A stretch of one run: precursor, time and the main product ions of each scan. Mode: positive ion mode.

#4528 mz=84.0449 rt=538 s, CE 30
picco 55.055: 93, picco 56.050: 203, picco 68.025: 5, picco 71.953: 8, picco 84.045: 1000

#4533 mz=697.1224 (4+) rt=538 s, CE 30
picco 200.139: 531, picco 201.088: 1000, picco 202.089: 113, picco 229.118: 198, picco 231.098: 117
picco 237.135: 108, picco 301.186: 106, picco 417.182: 151, picco 574.802: 198, picco 619.333: 119
picco 633.332: 208, picco 785.744: 139, picco 786.079: 143, picco 786.413: 104, picco 814.437: 107
picco 844.427: 132, picco 949.449: 167, picco 1029.547: 111, picco 1104.601: 135, picco 1105.577: 115
picco 1121.613: 113, picco 1203.667: 163

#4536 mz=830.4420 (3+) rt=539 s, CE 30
picco 186.124: 258, picco 195.076: 167, picco 200.104: 193, picco 213.089: 317, picco 230.115: 762
picco 262.105: 369, picco 313.188: 170, picco 336.204: 182, picco 341.145: 184, picco 358.175: 528
picco 359.154: 1000, picco 360.158: 183, picco 458.224: 175, picco 670.361: 203, picco 769.435: 235
picco 906.479: 247, picco 1005.566: 294, picco 1006.566: 174, picco 1104.633: 387, picco 1105.612: 222
picco 1462.753: 315, picco 1463.770: 260

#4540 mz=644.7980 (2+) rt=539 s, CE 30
picco 101.072: 216, picco 102.055: 172, picco 114.055: 459, picco 130.049: 209, picco 133.060: 321
picco 148.060: 1000, picco 201.088: 127, picco 219.098: 720, picco 229.082: 544, picco 231.099: 213
picco 244.093: 979, picco 246.109: 532, picco 258.110: 199, picco 326.171: 137, picco 357.143: 723
picco 360.137: 139, picco 369.140: 176, picco 470.227: 366, picco 488.197: 202, picco 553.263: 243
picco 571.265: 172, picco 682.310: 163

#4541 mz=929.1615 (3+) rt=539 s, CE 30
picco 200.139: 1000, picco 201.088: 712, picco 229.118: 364, picco 231.124: 206, picco 239.149: 202
picco 283.173: 161, picco 301.186: 268, picco 303.114: 178, picco 619.348: 245, picco 633.336: 268
picco 633.836: 253, picco 729.391: 169, picco 836.455: 196, picco 844.427: 252, picco 949.449: 169
picco 1029.547: 257, picco 1030.550: 190, picco 1066.513: 167, picco 1104.567: 223, picco 1186.621: 190
picco 1203.667: 361, picco 1204.657: 277

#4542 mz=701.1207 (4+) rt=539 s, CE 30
picco 200.139: 708, picco 201.088: 1000, picco 203.104: 185, picco 229.118: 209, picco 230.151: 111
picco 272.741: 124, picco 286.685: 109, picco 313.078: 120, picco 537.687: 141, picco 575.299: 130
picco 577.820: 143, picco 626.306: 127, picco 633.836: 143, picco 636.356: 181, picco 640.348: 131
picco 683.375: 207, picco 749.431: 155, picco 921.024: 141, picco 949.477: 149, picco 963.533: 122
picco 1029.547: 155, picco 1045.554: 122

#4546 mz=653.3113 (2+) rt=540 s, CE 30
picco 101.072: 147, picco 102.055: 180, picco 114.055: 382, picco 130.049: 216, picco 133.060: 233
picco 148.060: 1000, picco 201.087: 130, picco 219.098: 858, picco 229.082: 470, picco 231.098: 165
picco 244.093: 939, picco 246.109: 416, picco 258.110: 131, picco 357.143: 833, picco 358.143: 152
picco 360.138: 127, picco 470.228: 486, picco 471.231: 132, picco 488.198: 234, picco 553.260: 189
picco 571.276: 233, picco 682.309: 184

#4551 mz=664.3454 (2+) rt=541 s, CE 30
picco 143.119: 216, picco 201.122: 1000, picco 202.127: 92, picco 229.118: 992, picco 230.121: 84
picco 300.157: 699, picco 302.100: 85, picco 407.237: 89, picco 418.243: 92, picco 424.270: 73
picco 611.342: 93, picco 628.380: 867, picco 629.381: 260, picco 796.422: 83, picco 814.440: 456
picco 815.430: 145, picco 929.464: 418, picco 930.468: 298, picco 1028.514: 125, picco 1029.516: 74
picco 1099.570: 151, picco 1100.574: 78

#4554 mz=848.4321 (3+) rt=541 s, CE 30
picco 185.129: 1000, picco 203.101: 223, picco 216.135: 374, picco 219.150: 181, picco 231.098: 333
picco 239.149: 195, picco 240.134: 259, picco 247.142: 250, picco 276.134: 484, picco 277.116: 186
picco 284.197: 417, picco 378.167: 133, picco 524.273: 154, picco 611.313: 168, picco 612.303: 143
picco 666.382: 119, picco 679.830: 120, picco 781.894: 120, picco 825.437: 149, picco 936.976: 122
picco 1438.651: 117, picco 2537.020: 155

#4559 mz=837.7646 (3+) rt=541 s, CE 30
picco 207.113: 495, picco 209.091: 151, picco 226.118: 748, picco 227.102: 410, picco 233.097: 214
picco 235.108: 305, picco 242.187: 193, picco 244.129: 704, picco 250.124: 1000, picco 297.157: 137
picco 326.174: 237, picco 350.136: 355, picco 363.211: 136, picco 478.235: 142, picco 684.338: 199
picco 786.915: 131, picco 803.393: 160, picco 1017.529: 223, picco 1018.041: 209, picco 1018.531: 181
picco 1346.731: 145, picco 1671.855: 160

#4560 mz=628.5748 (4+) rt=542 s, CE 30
picco 187.108: 123, picco 207.113: 737, picco 209.091: 166, picco 226.119: 494, picco 227.102: 388
picco 230.111: 127, picco 233.097: 182, picco 235.108: 197, picco 242.187: 179, picco 244.129: 354
picco 250.124: 1000, picco 251.125: 120, picco 326.168: 231, picco 350.136: 131, picco 363.204: 212
picco 577.307: 156, picco 704.329: 202, picco 786.894: 125, picco 803.396: 180, picco 836.432: 123
picco 1018.021: 220, picco 1018.514: 139

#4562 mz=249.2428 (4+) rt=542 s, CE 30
picco 70.101: 74, picco 84.081: 46, picco 140.144: 1000, picco 141.147: 87, picco 161.097: 63
picco 169.085: 26, picco 204.140: 33, picco 245.722: 25, picco 302.280: 67, picco 302.784: 60
picco 315.291: 27, picco 351.301: 39, picco 358.344: 194, picco 358.845: 74, picco 464.418: 216
picco 465.416: 54, picco 490.436: 57, picco 576.546: 154, picco 577.544: 54, picco 602.549: 50
picco 603.561: 59, picco 680.807: 25

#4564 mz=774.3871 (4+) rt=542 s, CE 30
picco 221.130: 388, picco 247.128: 749, picco 431.727: 342, picco 491.261: 349, picco 844.444: 441
picco 845.424: 375, picco 862.439: 851, picco 863.458: 347, picco 901.459: 310, picco 907.796: 355
picco 908.144: 329, picco 913.456: 439, picco 913.797: 424, picco 930.454: 307, picco 930.966: 302
picco 938.475: 448, picco 939.478: 367, picco 950.467: 452, picco 950.803: 560, picco 993.992: 652
picco 994.495: 1000, picco 994.998: 410

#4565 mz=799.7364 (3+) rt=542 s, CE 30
picco 166.086: 761, picco 187.145: 779, picco 212.103: 350, picco 216.099: 345, picco 231.111: 258
picco 276.135: 1000, picco 277.115: 687, picco 431.268: 381, picco 462.279: 313, picco 484.212: 326
picco 501.807: 315, picco 536.318: 205, picco 545.831: 209, picco 579.366: 641, picco 675.397: 248
picco 767.417: 232, picco 768.426: 225, picco 889.539: 422, picco 890.521: 244, picco 1002.609: 281
picco 1291.712: 212, picco 1534.824: 240

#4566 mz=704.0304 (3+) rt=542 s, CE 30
picco 201.087: 138, picco 223.089: 204, picco 226.118: 208, picco 232.111: 186, picco 239.149: 227
picco 240.134: 238, picco 531.788: 158, picco 577.318: 871, picco 578.321: 274, picco 622.311: 192
picco 684.409: 164, picco 692.357: 173, picco 735.388: 148, picco 878.422: 223, picco 935.425: 1000
picco 936.434: 588, picco 937.439: 144, picco 1048.501: 787, picco 1049.509: 308, picco 1119.544: 535
picco 1120.545: 319, picco 1247.652: 147

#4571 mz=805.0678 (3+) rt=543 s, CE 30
picco 166.085: 758, picco 187.144: 421, picco 212.103: 317, picco 231.114: 221, picco 276.134: 1000
picco 277.121: 630, picco 307.194: 222, picco 316.265: 241, picco 415.932: 245, picco 497.517: 327
picco 527.982: 286, picco 572.314: 247, picco 579.365: 416, picco 581.899: 297, picco 636.386: 349
picco 889.539: 579, picco 1002.609: 406, picco 1395.106: 293, picco 1433.078: 285, picco 1659.412: 336
picco 1991.778: 349

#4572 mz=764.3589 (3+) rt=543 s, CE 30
picco 163.275: 198, picco 189.124: 398, picco 191.118: 1000, picco 219.113: 817, picco 221.727: 237
picco 226.118: 225, picco 235.128: 199, picco 298.483: 202, picco 426.208: 251, picco 463.186: 278
picco 643.309: 252, picco 688.298: 276, picco 908.430: 272, picco 1032.467: 277, picco 1057.226: 271
picco 1064.501: 234, picco 1743.380: 297, picco 2169.152: 238

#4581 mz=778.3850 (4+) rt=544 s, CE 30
picco 221.130: 614, picco 247.131: 737, picco 271.540: 287, picco 297.872: 248, picco 346.486: 281
picco 486.240: 378, picco 618.471: 294, picco 845.429: 397, picco 846.432: 314, picco 862.445: 1000
picco 877.953: 402, picco 910.459: 352, picco 912.469: 375, picco 934.804: 397, picco 935.156: 411
picco 946.957: 504, picco 955.471: 365, picco 955.807: 474, picco 1002.007: 406, picco 1059.545: 353

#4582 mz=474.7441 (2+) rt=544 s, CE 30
picco 69.859: 144, picco 70.066: 369, picco 84.081: 114, picco 86.097: 497, picco 102.055: 148
picco 129.102: 277, picco 130.065: 171, picco 132.082: 401, picco 159.093: 741, picco 170.061: 1000
picco 171.064: 115, picco 197.128: 97, picco 199.109: 109, picco 227.101: 281, picco 234.130: 78
picco 243.133: 206, picco 261.141: 114, picco 289.132: 186, picco 356.147: 303, picco 469.229: 97
picco 487.239: 385, picco 615.333: 96

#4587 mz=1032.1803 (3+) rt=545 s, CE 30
picco 221.130: 241, picco 230.151: 393, picco 247.131: 314, picco 486.230: 368, picco 491.261: 315
picco 844.427: 688, picco 845.429: 325, picco 862.440: 1000, picco 863.454: 346, picco 901.459: 434
picco 902.461: 250, picco 950.810: 252, picco 993.994: 368, picco 994.499: 418, picco 995.005: 245
picco 1028.545: 354, picco 1108.547: 437, picco 1109.037: 301, picco 1117.067: 294, picco 1117.563: 453
picco 1118.059: 259, picco 1384.784: 365

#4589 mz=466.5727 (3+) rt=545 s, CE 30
picco 120.081: 48, picco 129.103: 223, picco 134.045: 117, picco 136.076: 78, picco 186.124: 221
picco 235.146: 115, picco 263.138: 96, picco 329.666: 44, picco 331.176: 120, picco 338.674: 57
picco 349.188: 129, picco 420.262: 44, picco 444.262: 46, picco 448.253: 101, picco 462.268: 102
picco 519.266: 81, picco 581.290: 106, picco 591.251: 1000, picco 592.263: 247, picco 593.259: 73
picco 704.333: 195, picco 705.341: 83

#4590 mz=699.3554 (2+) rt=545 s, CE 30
picco 129.102: 1000, picco 136.076: 514, picco 186.124: 570, picco 235.145: 369, picco 263.138: 148
picco 569.305: 189, picco 574.297: 370, picco 574.805: 241, picco 583.302: 449, picco 583.810: 259
picco 591.252: 611, picco 592.248: 138, picco 704.335: 316, picco 789.420: 245, picco 817.430: 483
picco 818.424: 217, picco 874.443: 542, picco 875.450: 199, picco 891.461: 436, picco 892.475: 185
picco 1002.533: 499, picco 1003.523: 196

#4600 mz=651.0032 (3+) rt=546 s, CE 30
picco 136.075: 1000, picco 143.117: 108, picco 157.134: 445, picco 165.101: 149, picco 171.113: 92
picco 185.129: 770, picco 187.144: 112, picco 193.096: 90, picco 215.138: 116, picco 219.150: 159
picco 233.150: 398, picco 239.149: 128, picco 240.134: 220, picco 250.116: 108, picco 276.135: 250
picco 284.197: 190, picco 375.206: 109, picco 446.240: 94, picco 549.441: 91, picco 567.296: 112
picco 607.319: 105, picco 1132.559: 95

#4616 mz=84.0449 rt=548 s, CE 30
picco 55.055: 137, picco 56.050: 188, picco 68.025: 6, picco 71.952: 9, picco 84.045: 1000

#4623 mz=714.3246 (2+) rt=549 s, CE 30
picco 120.081: 1000, picco 177.102: 130, picco 217.133: 426, picco 218.138: 90, picco 235.108: 76
picco 245.128: 332, picco 253.118: 118, picco 306.144: 86, picco 334.139: 65, picco 350.174: 228
picco 777.393: 85, picco 936.405: 134, picco 937.412: 66, picco 979.443: 115, picco 1007.463: 309
picco 1008.446: 105, picco 1050.492: 510, picco 1051.492: 223, picco 1078.496: 296, picco 1079.481: 127
picco 1094.525: 251, picco 1095.501: 146

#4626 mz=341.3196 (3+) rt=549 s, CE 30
picco 99.662: 47, picco 121.056: 49, picco 140.144: 1000, picco 141.147: 63, picco 197.417: 45
picco 231.829: 55, picco 385.849: 154, picco 386.346: 98, picco 441.909: 63, picco 631.539: 256
picco 632.551: 95, picco 743.666: 201, picco 744.686: 102, picco 770.673: 61

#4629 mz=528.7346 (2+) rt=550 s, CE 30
picco 84.045: 431, picco 86.097: 688, picco 101.072: 173, picco 102.055: 427, picco 120.081: 512
picco 132.102: 519, picco 136.076: 1000, picco 137.080: 113, picco 140.072: 92, picco 141.066: 325
picco 159.077: 496, picco 187.072: 376, picco 221.092: 114, picco 226.083: 175, picco 239.972: 99
picco 243.134: 217, picco 244.093: 168, picco 245.095: 124, picco 276.135: 105, picco 355.128: 129
picco 405.179: 144, picco 518.179: 117

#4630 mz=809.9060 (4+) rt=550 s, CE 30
picco 230.151: 382, picco 247.131: 894, picco 303.139: 327, picco 391.195: 293, picco 502.768: 317
picco 901.461: 515, picco 929.970: 402, picco 930.454: 308, picco 931.478: 348, picco 985.488: 322
picco 986.508: 564, picco 987.487: 334, picco 993.999: 640, picco 994.498: 723, picco 995.002: 600
picco 995.511: 315, picco 997.510: 356, picco 997.839: 440, picco 998.156: 568, picco 998.497: 312
picco 1004.508: 1000, picco 1005.536: 447

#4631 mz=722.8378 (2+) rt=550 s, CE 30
picco 120.081: 1000, picco 121.085: 144, picco 177.102: 143, picco 217.133: 590, picco 245.128: 375
picco 253.118: 188, picco 306.144: 137, picco 334.139: 175, picco 350.174: 550, picco 351.182: 107
picco 777.393: 152, picco 815.452: 125, picco 906.434: 182, picco 936.405: 141, picco 1007.445: 313
picco 1008.446: 171, picco 1050.490: 743, picco 1051.479: 271, picco 1078.486: 641, picco 1079.481: 322
picco 1094.504: 291, picco 1095.501: 132

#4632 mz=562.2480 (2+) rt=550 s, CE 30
picco 86.097: 812, picco 88.040: 91, picco 110.072: 73, picco 120.081: 927, picco 159.078: 59
picco 166.087: 1000, picco 167.090: 85, picco 187.108: 109, picco 200.072: 106, picco 215.102: 252
picco 221.092: 152, picco 229.118: 83, picco 235.108: 259, picco 246.077: 214, picco 254.152: 63
picco 263.102: 99, picco 281.114: 331, picco 295.103: 103, picco 313.225: 74, picco 401.164: 74
picco 410.129: 62, picco 596.189: 92

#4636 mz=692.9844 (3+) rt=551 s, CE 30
picco 205.084: 128, picco 226.154: 1000, picco 231.098: 156, picco 241.083: 163, picco 243.130: 166
picco 282.388: 125, picco 300.375: 122, picco 321.231: 165, picco 339.240: 608, picco 468.286: 155
picco 490.292: 213, picco 569.339: 141, picco 587.340: 574, picco 588.342: 162, picco 868.773: 135
picco 947.980: 143, picco 971.468: 151, picco 1119.301: 154, picco 1272.038: 160, picco 1777.496: 200
picco 1777.993: 151, picco 1933.000: 194

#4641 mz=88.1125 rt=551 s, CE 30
picco 56.050: 52, picco 60.082: 36, picco 68.050: 21, picco 69.071: 48, picco 70.066: 1000
picco 71.069: 23, picco 72.082: 43, picco 72.999: 109

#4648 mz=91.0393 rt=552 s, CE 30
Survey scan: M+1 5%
picco 58.034: 41, picco 59.031: 375, picco 65.039: 64, picco 70.066: 74, picco 72.082: 1000
picco 73.046: 231, picco 77.041: 171

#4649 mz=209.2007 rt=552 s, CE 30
picco 113.060: 15, picco 116.952: 14, picco 121.102: 20, picco 127.123: 17, picco 135.080: 20
picco 149.059: 38, picco 151.077: 14, picco 163.113: 16, picco 164.107: 17, picco 209.201: 1000

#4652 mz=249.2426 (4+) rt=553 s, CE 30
picco 84.081: 30, picco 109.101: 57, picco 140.144: 1000, picco 141.147: 96, picco 157.085: 45
picco 161.097: 84, picco 204.137: 54, picco 215.091: 59, picco 221.049: 32, picco 231.045: 73
picco 302.279: 127, picco 302.784: 37, picco 315.286: 29, picco 358.345: 152, picco 358.845: 59
picco 464.419: 212, picco 465.416: 66, picco 490.436: 43, picco 576.547: 134, picco 577.544: 74
picco 603.561: 53, picco 604.560: 33

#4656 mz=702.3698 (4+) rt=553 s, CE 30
picco 231.171: 555, picco 239.115: 419, picco 266.160: 700, picco 318.119: 429, picco 336.129: 604
picco 354.139: 1000, picco 482.237: 647, picco 608.824: 465, picco 638.092: 469, picco 662.855: 548
picco 663.093: 476, picco 663.357: 541, picco 711.350: 395, picco 783.404: 555, picco 821.760: 426
picco 822.063: 353, picco 822.401: 486, picco 850.111: 350, picco 850.436: 390, picco 997.507: 389
picco 1048.051: 386, picco 1048.531: 482

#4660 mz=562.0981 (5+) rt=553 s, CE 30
picco 217.082: 569, picco 239.114: 659, picco 266.159: 811, picco 281.113: 895, picco 327.711: 656
picco 336.128: 786, picco 354.141: 1000, picco 392.196: 673, picco 482.236: 704, picco 530.486: 738
picco 541.800: 709, picco 583.807: 554, picco 584.062: 603, picco 608.837: 747, picco 613.006: 642
picco 613.338: 794, picco 638.079: 722, picco 638.339: 630, picco 698.322: 559, picco 711.025: 574
picco 783.410: 626, picco 825.414: 629

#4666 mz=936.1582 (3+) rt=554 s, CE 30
picco 239.114: 647, picco 266.159: 1000, picco 292.106: 509, picco 310.114: 620, picco 318.119: 523
picco 336.129: 833, picco 354.139: 989, picco 482.236: 956, picco 529.374: 642, picco 783.406: 490
picco 821.755: 493, picco 822.069: 630, picco 822.424: 469, picco 859.780: 545, picco 892.790: 502
picco 963.498: 571, picco 997.505: 456, picco 1097.563: 651, picco 1098.077: 688, picco 1098.594: 602
picco 1163.132: 686, picco 1163.619: 820

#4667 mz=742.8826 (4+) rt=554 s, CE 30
picco 231.171: 818, picco 234.947: 553, picco 239.114: 691, picco 243.851: 485, picco 266.160: 644
picco 293.398: 463, picco 310.120: 485, picco 336.129: 592, picco 354.140: 771, picco 386.959: 469
picco 525.734: 508, picco 635.595: 617, picco 657.338: 950, picco 665.095: 931, picco 682.359: 866
picco 689.601: 565, picco 692.012: 725, picco 711.043: 579, picco 732.390: 525, picco 852.089: 957
picco 857.755: 899, picco 886.452: 1000

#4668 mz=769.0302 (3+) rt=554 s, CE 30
picco 170.257: 106, picco 186.129: 122, picco 191.119: 1000, picco 203.139: 324, picco 219.114: 581
picco 226.118: 232, picco 242.821: 115, picco 244.129: 188, picco 258.110: 121, picco 334.139: 143
picco 359.155: 160, picco 444.218: 121, picco 463.186: 173, picco 543.072: 133, picco 643.309: 143
picco 662.322: 147, picco 692.997: 143, picco 706.301: 213, picco 805.365: 217, picco 1640.785: 161
picco 1694.450: 153

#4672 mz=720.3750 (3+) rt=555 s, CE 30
picco 176.107: 112, picco 216.136: 130, picco 221.130: 132, picco 224.104: 109, picco 242.112: 156
picco 276.086: 109, picco 285.153: 108, picco 311.122: 1000, picco 312.128: 179, picco 313.152: 253
picco 589.832: 198, picco 590.337: 144, picco 710.393: 281, picco 710.896: 209, picco 745.919: 157
picco 746.420: 143, picco 1079.620: 136, picco 1150.666: 327, picco 1151.662: 184, picco 1178.673: 594
picco 1179.673: 422, picco 1180.660: 117

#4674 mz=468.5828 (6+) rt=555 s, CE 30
picco 239.114: 725, picco 249.099: 766, picco 266.164: 566, picco 278.174: 399, picco 370.285: 420
picco 418.283: 1000, picco 485.265: 751, picco 507.267: 375, picco 510.589: 426, picco 579.563: 666
picco 580.318: 551, picco 612.994: 733, picco 613.339: 651, picco 666.366: 440, picco 668.656: 431
picco 825.909: 590, picco 826.427: 401, picco 889.464: 418, picco 969.518: 397, picco 1176.299: 442
picco 1302.211: 387, picco 2669.363: 439

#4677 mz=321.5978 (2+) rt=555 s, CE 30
picco 69.514: 111, picco 70.066: 30, picco 76.023: 85, picco 91.055: 150, picco 114.038: 237
picco 120.081: 33, picco 130.049: 30, picco 142.032: 31, picco 160.043: 1000, picco 161.047: 60
picco 162.022: 117, picco 176.071: 62, picco 179.049: 140, picco 190.053: 38, picco 217.063: 145
picco 218.059: 241, picco 220.042: 55, picco 233.059: 180, picco 290.096: 79, picco 308.089: 61
picco 318.092: 37, picco 336.100: 117

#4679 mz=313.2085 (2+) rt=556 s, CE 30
picco 71.099: 29, picco 73.029: 43, picco 80.055: 102, picco 86.097: 1000, picco 87.044: 47
picco 89.061: 709, picco 90.064: 36, picco 91.055: 78, picco 102.068: 114, picco 111.074: 23
picco 124.081: 88, picco 129.066: 63, picco 133.086: 515, picco 134.090: 31, picco 146.094: 28
picco 155.099: 52, picco 169.087: 24, picco 177.113: 145, picco 197.128: 58, picco 214.154: 28
picco 224.139: 27, picco 242.152: 164

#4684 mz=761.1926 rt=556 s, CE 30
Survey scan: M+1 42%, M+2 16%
picco 122.028: 70, picco 130.049: 229, picco 145.061: 87, picco 154.000: 57, picco 160.043: 111
picco 176.071: 173, picco 177.033: 321, picco 195.026: 74, picco 199.071: 55, picco 211.020: 48
picco 217.063: 163, picco 220.042: 72, picco 231.044: 444, picco 235.022: 224, picco 265.030: 79
picco 295.074: 166, picco 297.089: 96, picco 298.053: 1000, picco 299.055: 60, picco 352.064: 73
picco 473.119: 89, picco 527.133: 149

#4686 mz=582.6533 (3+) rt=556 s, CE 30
picco 132.102: 252, picco 227.102: 234, picco 245.186: 177, picco 425.250: 171, picco 521.292: 166
picco 588.828: 318, picco 602.829: 352, picco 603.322: 190, picco 624.343: 474, picco 624.852: 250
picco 629.829: 196, picco 630.339: 145, picco 638.338: 607, picco 638.845: 245, picco 686.878: 143
picco 737.397: 777, picco 737.888: 734, picco 738.404: 258, picco 751.398: 1000, picco 751.887: 906
picco 752.397: 232, picco 793.934: 147

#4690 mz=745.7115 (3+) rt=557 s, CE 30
picco 191.118: 354, picco 201.088: 616, picco 242.152: 385, picco 272.089: 800, picco 290.099: 927
picco 295.131: 1000, picco 385.137: 737, picco 403.142: 784, picco 516.234: 548, picco 699.390: 438
picco 870.963: 356, picco 871.475: 353, picco 914.484: 403, picco 914.979: 516, picco 935.485: 647
picco 936.004: 569, picco 957.005: 680, picco 957.517: 532, picco 971.007: 663, picco 971.518: 849
picco 1061.543: 347, picco 1198.652: 366

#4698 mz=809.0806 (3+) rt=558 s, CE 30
picco 199.181: 361, picco 212.104: 423, picco 216.097: 371, picco 227.176: 222, picco 231.111: 314
picco 269.124: 253, picco 276.134: 1000, picco 277.118: 656, picco 294.143: 245, picco 313.150: 253
picco 445.284: 372, picco 459.283: 276, picco 474.318: 252, picco 484.212: 205, picco 501.828: 189
picco 515.827: 209, picco 691.386: 207, picco 804.480: 360, picco 917.555: 445, picco 918.566: 285
picco 1030.649: 273, picco 1504.805: 207

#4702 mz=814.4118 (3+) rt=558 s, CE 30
picco 199.181: 368, picco 212.104: 288, picco 216.097: 265, picco 227.177: 145, picco 231.111: 213
picco 235.073: 152, picco 276.134: 1000, picco 277.119: 694, picco 294.143: 152, picco 295.141: 154
picco 313.151: 205, picco 445.285: 245, picco 459.287: 195, picco 459.782: 157, picco 474.322: 194
picco 484.212: 233, picco 691.391: 198, picco 789.434: 169, picco 804.477: 235, picco 917.560: 409
picco 918.564: 204, picco 1030.644: 251

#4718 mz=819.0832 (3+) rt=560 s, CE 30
picco 199.178: 294, picco 212.103: 361, picco 216.099: 527, picco 234.872: 271, picco 239.114: 332
picco 276.134: 1000, picco 277.116: 786, picco 294.143: 389, picco 543.540: 271, picco 609.882: 376
picco 635.656: 327, picco 660.676: 340, picco 691.408: 344, picco 697.361: 308, picco 727.377: 297
picco 757.434: 660, picco 757.928: 281, picco 853.909: 321, picco 915.614: 335, picco 917.561: 427
picco 1030.644: 590, picco 2060.446: 367

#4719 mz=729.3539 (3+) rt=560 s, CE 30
picco 151.833: 281, picco 166.085: 1000, picco 201.085: 384, picco 228.134: 303, picco 237.124: 418
picco 242.148: 575, picco 272.089: 942, picco 290.099: 840, picco 342.165: 276, picco 516.238: 565
picco 609.240: 286, picco 818.419: 344, picco 843.474: 349, picco 869.964: 344, picco 988.017: 398
picco 1217.650: 454, picco 1218.618: 429, picco 2041.156: 380

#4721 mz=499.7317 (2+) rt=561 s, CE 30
picco 72.075: 158, picco 74.244: 101, picco 77.327: 103, picco 84.045: 191, picco 86.097: 980
picco 87.056: 270, picco 101.072: 172, picco 118.043: 90, picco 120.081: 536, picco 124.132: 112
picco 132.101: 698, picco 136.076: 1000, picco 140.144: 166, picco 141.066: 207, picco 159.078: 494
picco 187.072: 402, picco 205.098: 147, picco 226.083: 117, picco 243.109: 130, picco 276.135: 167
picco 625.133: 116, picco 843.846: 116

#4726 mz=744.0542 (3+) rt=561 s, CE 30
picco 201.088: 1000, picco 216.135: 202, picco 242.112: 234, picco 265.116: 640, picco 285.158: 180
picco 293.112: 679, picco 313.152: 426, picco 382.167: 191, picco 701.395: 184, picco 710.396: 481
picco 710.899: 442, picco 745.921: 377, picco 746.424: 163, picco 789.434: 166, picco 859.450: 278
picco 859.976: 254, picco 868.967: 266, picco 930.535: 164, picco 1150.705: 225, picco 1151.668: 179
picco 1178.680: 764, picco 1179.663: 646

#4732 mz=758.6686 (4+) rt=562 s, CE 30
picco 213.159: 1000, picco 864.461: 322, picco 902.482: 321, picco 907.827: 457, picco 908.136: 401
picco 940.838: 459, picco 941.181: 310, picco 941.510: 339, picco 960.505: 279, picco 1024.547: 548
picco 1025.042: 487, picco 1025.570: 269, picco 1081.097: 376, picco 1081.598: 434, picco 1082.106: 275
picco 1173.636: 317, picco 1174.145: 397, picco 1224.646: 346, picco 1225.174: 260, picco 1275.677: 317
picco 1276.184: 396, picco 1276.649: 305

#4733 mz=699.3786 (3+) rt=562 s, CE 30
picco 217.119: 354, picco 225.122: 725, picco 242.187: 208, picco 243.134: 478, picco 631.314: 914
picco 632.319: 314, picco 681.852: 250, picco 699.374: 220, picco 750.365: 546, picco 750.871: 532
picco 751.381: 186, picco 806.904: 858, picco 807.424: 759, picco 807.906: 365, picco 870.962: 1000
picco 871.474: 767, picco 871.952: 388, picco 927.499: 560, picco 928.007: 463, picco 928.513: 292
picco 982.502: 174, picco 1223.677: 167

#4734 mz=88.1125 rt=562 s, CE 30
picco 56.051: 33, picco 60.082: 43, picco 69.071: 60, picco 70.066: 1000, picco 71.069: 26
picco 72.082: 34, picco 72.999: 104

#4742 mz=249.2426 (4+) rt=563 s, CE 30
picco 70.666: 90, picco 128.087: 29, picco 140.144: 1000, picco 141.147: 80, picco 145.967: 38
picco 161.097: 94, picco 204.140: 72, picco 235.961: 34, picco 301.787: 30, picco 302.280: 84
picco 302.784: 67, picco 358.343: 172, picco 358.845: 95, picco 464.418: 205, picco 465.416: 58
picco 490.436: 50, picco 576.542: 128, picco 577.544: 46, picco 602.563: 51, picco 603.561: 73
picco 604.560: 30, picco 668.525: 31

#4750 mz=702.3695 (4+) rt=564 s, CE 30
picco 197.128: 625, picco 231.171: 671, picco 239.114: 678, picco 310.115: 688, picco 336.129: 619
picco 354.140: 1000, picco 482.238: 717, picco 584.303: 648, picco 608.826: 869, picco 633.578: 703
picco 705.821: 629, picco 706.301: 670, picco 712.015: 581, picco 722.730: 874, picco 723.062: 780
picco 783.389: 642, picco 816.424: 818, picco 821.738: 685, picco 825.414: 647, picco 984.023: 640
picco 1965.484: 693, picco 2508.775: 591

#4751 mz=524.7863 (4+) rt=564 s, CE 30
picco 217.118: 1000, picco 225.122: 942, picco 242.187: 537, picco 243.134: 654, picco 285.845: 436
picco 415.201: 636, picco 569.661: 441, picco 627.676: 795, picco 642.320: 643, picco 684.868: 882
picco 699.374: 664, picco 699.848: 545, picco 749.412: 570, picco 752.084: 438, picco 762.900: 751
picco 763.420: 546, picco 805.473: 725, picco 819.464: 555, picco 819.954: 538, picco 870.963: 461
picco 1442.956: 546, picco 1898.800: 558

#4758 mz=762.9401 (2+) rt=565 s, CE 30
picco 129.102: 405, picco 171.111: 144, picco 177.223: 121, picco 183.149: 1000, picco 201.123: 252
picco 211.145: 798, picco 219.135: 190, picco 220.924: 115, picco 298.053: 313, picco 298.175: 157
picco 299.056: 174, picco 316.183: 757, picco 317.190: 148, picco 370.244: 153, picco 469.316: 185
picco 528.316: 124, picco 619.348: 111, picco 911.528: 270, picco 1025.611: 156, picco 1209.670: 223

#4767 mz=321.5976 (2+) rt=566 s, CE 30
picco 69.682: 98, picco 70.066: 35, picco 76.022: 96, picco 91.054: 167, picco 114.038: 205
picco 116.016: 27, picco 120.081: 43, picco 130.049: 39, picco 148.075: 32, picco 160.043: 1000
picco 161.046: 36, picco 162.022: 96, picco 176.072: 67, picco 179.049: 138, picco 217.064: 149
picco 218.059: 243, picco 219.061: 36, picco 220.042: 47, picco 233.059: 189, picco 290.096: 73
picco 308.089: 54, picco 336.101: 160

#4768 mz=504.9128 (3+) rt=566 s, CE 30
picco 110.072: 1000, picco 120.081: 176, picco 129.066: 233, picco 155.119: 135, picco 159.114: 354
picco 171.113: 245, picco 182.129: 884, picco 183.114: 864, picco 187.108: 178, picco 200.139: 585
picco 210.125: 348, picco 216.099: 195, picco 228.135: 185, picco 237.135: 153, picco 269.162: 540
picco 372.171: 287, picco 519.243: 228, picco 520.289: 204, picco 590.201: 184, picco 743.339: 198
picco 858.352: 367, picco 1172.520: 127

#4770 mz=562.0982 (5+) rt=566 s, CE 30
picco 202.975: 705, picco 220.482: 755, picco 240.360: 777, picco 632.808: 863, picco 646.337: 849
picco 891.555: 848, picco 943.979: 1000, picco 1856.894: 977, picco 2184.565: 893

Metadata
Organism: Homo sapiens
MS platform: Agilent 6545 QTOF
Preparation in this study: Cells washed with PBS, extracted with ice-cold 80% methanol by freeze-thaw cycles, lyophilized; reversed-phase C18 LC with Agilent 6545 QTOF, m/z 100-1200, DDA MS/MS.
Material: breast cancer cells
Strain: MDA-MB-231
Extract: 80% methanol
Genotype: KDM2B knockdown (shKDM2B)
Sample: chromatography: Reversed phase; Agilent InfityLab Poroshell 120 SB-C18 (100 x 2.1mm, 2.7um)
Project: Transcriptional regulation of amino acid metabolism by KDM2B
